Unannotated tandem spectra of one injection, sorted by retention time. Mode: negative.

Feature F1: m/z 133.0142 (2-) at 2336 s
m/z          Int.
-------------------------
133.0143     413
115.0037     1000
89.0242      78
72.9927      110
71.0134      448

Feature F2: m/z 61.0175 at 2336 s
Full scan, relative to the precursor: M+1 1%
m/z          Int.
-------------------------
61.0175      1000
60.9926      37
60.9880      69

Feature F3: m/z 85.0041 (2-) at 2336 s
m/z          Int.
-------------------------
85.0041      1000
61.0570      12
59.9876      13
58.2565      13
57.9929      111
55.2508      14
51.8588      11
51.4683      11
51.1246      12

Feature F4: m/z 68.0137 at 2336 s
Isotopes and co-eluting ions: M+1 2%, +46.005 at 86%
m/z          Int.
-------------------------
68.0137      1000
65.9980      32
50.0029      583

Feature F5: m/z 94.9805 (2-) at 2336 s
m/z          Int.
-------------------------
94.9805      584
76.9697      1000

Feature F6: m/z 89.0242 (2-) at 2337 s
m/z          Int.
-------------------------
102.6258     42
89.0242      571
79.1170      44
75.0925      38
66.5985      37
66.2109      43
64.2103      38
62.8582      49
60.9925      526
59.0133      1000
56.9375      36
52.1186      35
51.1387      33

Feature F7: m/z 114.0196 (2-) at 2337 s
m/z          Int.
-------------------------
125.7807     31
114.0197     161
96.0090      1000
80.1322      30
72.9928      208
72.0087      49
52.0186      144

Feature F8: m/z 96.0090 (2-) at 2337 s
m/z          Int.
-------------------------
96.0090      1000
86.6864      57
85.2818      59
84.0008      55
82.4223      68
77.9692      445
76.2626      56
71.5515      68
68.0136      122
56.1103      58
54.5136      50
52.9126      57
52.3659      49
52.0185      277

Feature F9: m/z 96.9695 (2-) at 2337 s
m/z          Int.
-------------------------
96.9695      218
78.9587      1000

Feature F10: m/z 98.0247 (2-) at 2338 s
m/z          Int.
-------------------------
101.1228     8
98.0247      1000
96.0186      8
88.1560      7
80.7266      8
67.9813      8
67.9023      8
67.7962      7
66.3627      8
65.1888      8
56.3189      7
55.5917      6
55.2755      8
54.4057      6

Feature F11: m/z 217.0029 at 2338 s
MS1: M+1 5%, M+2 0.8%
m/z          Int.
-------------------------
217.0032     71
174.9925     442
59.0133      1000

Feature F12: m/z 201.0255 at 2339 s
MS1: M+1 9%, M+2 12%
m/z          Int.
-------------------------
201.0253     73
159.0151     42
157.0357     65
125.0973     33
59.0133      1000

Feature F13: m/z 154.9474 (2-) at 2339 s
m/z          Int.
-------------------------
172.9583     79
166.7127     12
154.9474     1000
129.1413     9
126.7069     9
125.2056     10
118.4298     11
113.0607     11
102.4455     11
93.7497      9
88.2487      9
86.5582      9
73.0292      9
72.4291      9
59.0131      12
56.7728      8
54.8270      9
54.2095      9

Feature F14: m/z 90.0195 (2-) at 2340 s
m/z          Int.
-------------------------
99.9582      355
90.0195      1000
79.0672      362
69.7735      380
67.6569      370
60.5020      315
59.7135      366

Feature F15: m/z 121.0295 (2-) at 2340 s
m/z          Int.
-------------------------
139.1962     28
128.8431     22
124.9065     30
121.0295     1000
96.6908      23
93.0346      120
92.8408      25
84.1657      22
76.7942      22
70.6207      20
58.0657      22
57.2041      21
52.5392      20

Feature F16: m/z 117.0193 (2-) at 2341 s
m/z          Int.
-------------------------
117.0194     236
99.0088      96
73.0291      1000

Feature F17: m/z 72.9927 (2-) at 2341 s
m/z          Int.
-------------------------
83.9783      7
72.9927      1000
71.3528      8
67.9987      8
62.3667      7

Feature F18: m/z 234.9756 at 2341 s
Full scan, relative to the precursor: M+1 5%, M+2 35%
m/z          Int.
-------------------------
175.9626     59
131.9727     96
59.0133      1000

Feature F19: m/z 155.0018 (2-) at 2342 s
m/z          Int.
-------------------------
172.9581     1000
143.2880     138
137.5116     137
119.5165     135
118.0874     119
112.8556     130
103.9526     121
102.3858     127
73.9967      121
72.9927      165
71.9912      135
66.2910      113
61.5957      101
61.5196      110
59.9707      110
59.4401      116
59.0132      618
52.0210      117

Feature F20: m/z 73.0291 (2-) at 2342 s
m/z          Int.
-------------------------
88.7640      8
83.0455      9
73.0291      1000
66.4794      8
65.8777      9
62.2305      9
58.2886      8
54.7224      8
53.8940      9

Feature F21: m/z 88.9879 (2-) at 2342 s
m/z          Int.
-------------------------
88.9878      262
86.0642      38
78.0975      36
64.5144      37
63.4091      33
60.9926      572
59.0133      1000

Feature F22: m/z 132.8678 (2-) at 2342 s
m/z          Int.
-------------------------
132.8679     377
115.0037     1000
89.0242      73
72.9927      97
71.0134      462

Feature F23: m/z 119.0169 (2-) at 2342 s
m/z          Int.
-------------------------
120.7636     13
119.0170     1000
117.0015     20
101.0064     57
94.9805      144
93.8916      13
81.7361      14
76.9697      360
75.0334      19
75.0084      57
73.0291      51
69.8057      12
68.7154      11
67.1584      12
60.9745      20
59.9667      11
55.2258      14

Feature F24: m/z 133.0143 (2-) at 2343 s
m/z          Int.
-------------------------
133.0143     418
115.0037     1000
89.0243      80
72.9927      95
71.0134      419
59.0133      31

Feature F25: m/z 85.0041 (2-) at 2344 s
m/z          Int.
-------------------------
101.2907     12
101.0263     12
86.9168      14
85.0041      1000
82.2391      13
82.1524      13
79.7228      14
66.1525      13
63.7282      11
58.9299      11
57.9928      84
51.9332      12

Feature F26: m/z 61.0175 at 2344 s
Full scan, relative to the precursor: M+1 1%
m/z          Int.
-------------------------
61.0175      1000
60.9926      38
60.9880      69

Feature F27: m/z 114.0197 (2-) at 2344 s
m/z          Int.
-------------------------
122.1609     33
114.0197     158
96.0090      1000
93.2965      30
92.3594      31
72.9927      255
72.0086      67
58.0293      31
52.0186      62

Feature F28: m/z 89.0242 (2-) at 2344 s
m/z          Int.
-------------------------
89.0243      604
85.0242      45
83.0786      43
81.6820      44
77.1043      42
61.3235      38
61.1747      39
60.9925      555
59.3632      41
59.0133      1000
52.2026      36
51.1690      33

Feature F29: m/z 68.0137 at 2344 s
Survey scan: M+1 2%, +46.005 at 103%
m/z          Int.
-------------------------
68.0137      1000
50.0029      625

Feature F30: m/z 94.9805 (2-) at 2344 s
m/z          Int.
-------------------------
94.9805      576
76.9697      1000

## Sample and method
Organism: Mus musculus
Instrument: Thermo Exactive Plus Orbitrap
Preparation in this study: BMDMs stimulated 9 h, harvested in cold saline; three-phase chloroform/methanol/water extraction, aqueous phase dried; HILIC amide column, Q Exactive Orbitrap, positive and negative mode, data-dependent MS2.
Study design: Mouse bone marrow-derived macrophages were stimulated with LPS, cystine starvation, or both to study a lytic cell death driven by innate immune signaling and metabolic disruption. Polar metabolites were profiled by untargeted HILIC LC-MS in positive and negative modes.
This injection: time: 9 h; genotype: wild type; method: HILIC, negative mode; material: bone marrow-derived macrophages; treatment: cystine starvation plus LPS
Project: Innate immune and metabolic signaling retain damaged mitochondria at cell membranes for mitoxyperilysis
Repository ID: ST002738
